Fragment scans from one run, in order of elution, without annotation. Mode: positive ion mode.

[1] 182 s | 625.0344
Peak m/z	Relative
540.0057	10.4
622.0289	100.0
623.0320	17.2

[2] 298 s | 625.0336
Peak m/z	Relative
540.0066	10.3
622.0291	100.0
623.0319	17.2

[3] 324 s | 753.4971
Peak m/z	Relative
753.4976	100.0

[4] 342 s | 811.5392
Peak m/z	Relative
811.2881	1.9
811.5389	100.0

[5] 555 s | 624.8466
Peak m/z	Relative
540.0054	10.4
622.0288	100.0
623.0312	16.7

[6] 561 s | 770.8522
Peak m/z	Relative
90.9783	6.4
140.0683	6.1
158.9653	20.4
216.9224	5.8
226.9519	100.0
227.9570	6.3
265.9615	11.4
362.9253	21.3
430.9123	7.9
498.9025	4.9
768.2791	6.4

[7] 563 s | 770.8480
Peak m/z	Relative
90.9789	7.7
129.9852	4.8
158.9651	23.5
226.9520	100.0
294.9416	4.3
359.8749	4.4
362.9249	33.3
430.9138	9.5
768.3115	5.7
768.5191	5.2
768.7763	5.1

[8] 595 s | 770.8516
Peak m/z	Relative
90.9760	4.3
129.9868	6.2
158.9649	21.6
226.9531	100.0
265.9653	10.2
294.9396	8.2
362.9272	26.0
430.9148	9.2
768.2778	11.0
768.5242	6.3

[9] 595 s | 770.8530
Peak m/z	Relative
90.9769	9.5
158.9655	20.3
226.9519	100.0
265.9662	13.1
294.9383	5.6
362.9266	26.8
430.9126	11.2
768.0329	5.1
768.0975	4.5
768.5242	5.7

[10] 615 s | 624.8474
Peak m/z	Relative
540.0064	10.5
622.0294	100.0
623.0318	16.4

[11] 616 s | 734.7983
Peak m/z	Relative
90.9759	9.0
129.9903	9.4
158.9649	30.1
216.9238	7.0
226.9523	100.0
227.9537	4.6
255.9387	4.0
265.9623	15.1
294.9482	5.2
362.9286	14.9
430.9156	5.8

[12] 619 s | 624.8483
Peak m/z	Relative
540.0069	10.9
622.0294	100.0
623.0327	16.8

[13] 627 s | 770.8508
Peak m/z	Relative
90.9772	7.4
158.9651	17.1
226.9522	100.0
265.9634	8.5
294.9407	8.6
362.9278	15.0
430.9165	12.4
767.7933	4.3
768.0373	6.0
768.3056	4.3
768.5311	8.8

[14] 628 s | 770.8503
Peak m/z	Relative
90.9786	7.5
158.9648	16.5
226.9525	100.0
227.9540	6.7
265.9624	14.9
294.9383	5.3
362.9255	22.2
430.9119	12.6
767.7748	4.6
768.0329	6.2
768.3116	5.9
768.5205	8.5

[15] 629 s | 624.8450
Peak m/z	Relative
477.9903	4.3
540.0037	10.1
622.0294	100.0
623.0309	16.6

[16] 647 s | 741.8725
Peak m/z	Relative
90.9780	17.0
129.9878	23.9
158.9648	36.2
200.9519	13.2
226.9528	99.5
265.9627	100.0
362.9211	14.5
430.9155	13.4
738.5176	21.4
738.7681	27.8
739.0120	29.8
739.0960	19.9
739.2778	26.9
739.5031	22.8

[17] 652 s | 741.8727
Peak m/z	Relative
90.9759	18.6
129.9861	17.1
158.9658	29.0
200.9509	11.9
226.9523	79.3
265.9631	100.0
730.0936	12.7
738.5127	14.2
738.7663	30.5
738.8967	24.0
739.0147	21.8
739.1021	15.5
739.2688	19.5
739.5073	18.9

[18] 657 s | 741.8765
Peak m/z	Relative
129.9906	13.6
158.9642	20.4
226.9527	90.5
265.9633	100.0
362.9305	11.7
401.9364	10.2
730.2930	8.7
738.5103	19.0
738.7615	36.2
738.8891	15.9
739.0123	33.8
739.0988	14.3
739.2535	12.5
739.3022	15.8

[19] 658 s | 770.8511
Peak m/z	Relative
158.9649	15.7
226.9533	100.0
265.9637	11.5
294.9414	9.3
362.9279	29.8
430.9150	14.8
768.1218	6.5
768.3206	5.5
768.5267	5.3

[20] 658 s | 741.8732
Peak m/z	Relative
129.9893	29.5
158.9649	22.0
197.9779	13.1
200.9523	11.1
226.9517	81.4
265.9624	100.0
336.9269	10.7
362.9254	10.1
401.9391	16.5
738.7645	48.0
738.8988	17.9
739.0029	23.8
739.1048	27.4
739.2971	17.0

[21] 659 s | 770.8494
Peak m/z	Relative
158.9641	14.4
226.9524	100.0
227.9552	4.6
265.9624	8.8
294.9421	5.1
362.9275	24.4
430.9147	14.8
767.7827	4.1
768.1209	4.7
768.3161	7.3
768.5310	6.2

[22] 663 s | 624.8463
Peak m/z	Relative
226.9531	4.9
540.0074	10.0
622.0284	100.0
623.0317	14.7

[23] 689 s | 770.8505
Peak m/z	Relative
90.9764	5.3
158.9645	21.2
226.9528	100.0
227.9574	4.1
265.9633	9.5
294.9418	8.1
362.9272	26.0
430.9151	15.0
753.5181	4.9
767.7784	4.7
768.1179	4.8
768.3233	5.7
768.5222	5.2
768.7266	5.0

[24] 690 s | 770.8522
Peak m/z	Relative
90.9771	4.6
158.9653	12.6
226.9527	100.0
227.9566	4.3
265.9634	6.8
294.9389	6.8
362.9264	18.6
430.9142	10.5
768.0295	4.0
768.1168	7.0
768.3137	5.8
768.5273	5.6

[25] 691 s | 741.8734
Peak m/z	Relative
90.9776	10.6
129.9886	21.0
158.9664	18.2
197.9733	12.5
226.9524	97.9
265.9635	100.0
401.9358	13.6
738.5134	16.7
738.7625	32.8
738.8934	12.3
739.0112	18.7
739.1008	18.1
739.2684	19.8
739.5049	17.8

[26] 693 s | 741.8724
Peak m/z	Relative
129.9891	23.2
158.9651	19.0
197.9749	9.3
200.9545	10.0
226.9520	100.0
265.9638	88.0
362.9275	17.1
401.9420	12.8
738.5079	12.6
738.7585	20.8
738.9041	9.6
739.0076	22.7
739.0955	19.6
739.2838	8.8

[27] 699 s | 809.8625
Peak m/z	Relative
129.9887	14.0
158.9658	20.3
197.9748	6.4
226.9535	96.3
265.9616	100.0
266.9657	6.5
294.9447	9.5
362.9280	30.4
401.9370	29.4
430.9164	6.3
469.9240	11.3
790.2942	7.1
794.5428	5.9
806.5505	7.1

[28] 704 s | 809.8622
Peak m/z	Relative
90.9778	7.9
129.9881	14.5
158.9653	19.5
197.9757	6.5
226.9531	90.9
265.9627	100.0
266.9655	7.1
294.9383	7.2
362.9297	26.4
401.9373	21.8
430.9209	14.3
469.9250	21.1
785.9305	5.7
789.7890	6.3

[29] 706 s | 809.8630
Peak m/z	Relative
90.9795	8.0
129.9881	22.2
158.9649	20.3
226.9526	100.0
265.9636	91.3
266.9674	6.2
294.9382	6.7
333.9503	6.6
362.9264	18.3
401.9340	26.8
430.9120	17.2
469.9268	12.5
794.5269	8.7
806.3629	6.2

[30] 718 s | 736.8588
Peak m/z	Relative
90.9782	14.5
129.9887	7.6
158.9661	19.5
226.9529	100.0
227.9544	5.5
265.9622	26.3
294.9422	9.7
362.9263	14.2
430.9155	9.0
498.9006	5.7
721.2932	4.1
721.4886	5.6
735.2651	4.3

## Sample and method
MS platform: impact
Study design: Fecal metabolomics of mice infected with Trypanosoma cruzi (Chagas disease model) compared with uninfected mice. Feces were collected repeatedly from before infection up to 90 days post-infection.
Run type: blank
Method: LC-MS C18 positive ESI, maXis Impact
Tags: Chagas, fecal, Trypanosoma cruzi
Accession: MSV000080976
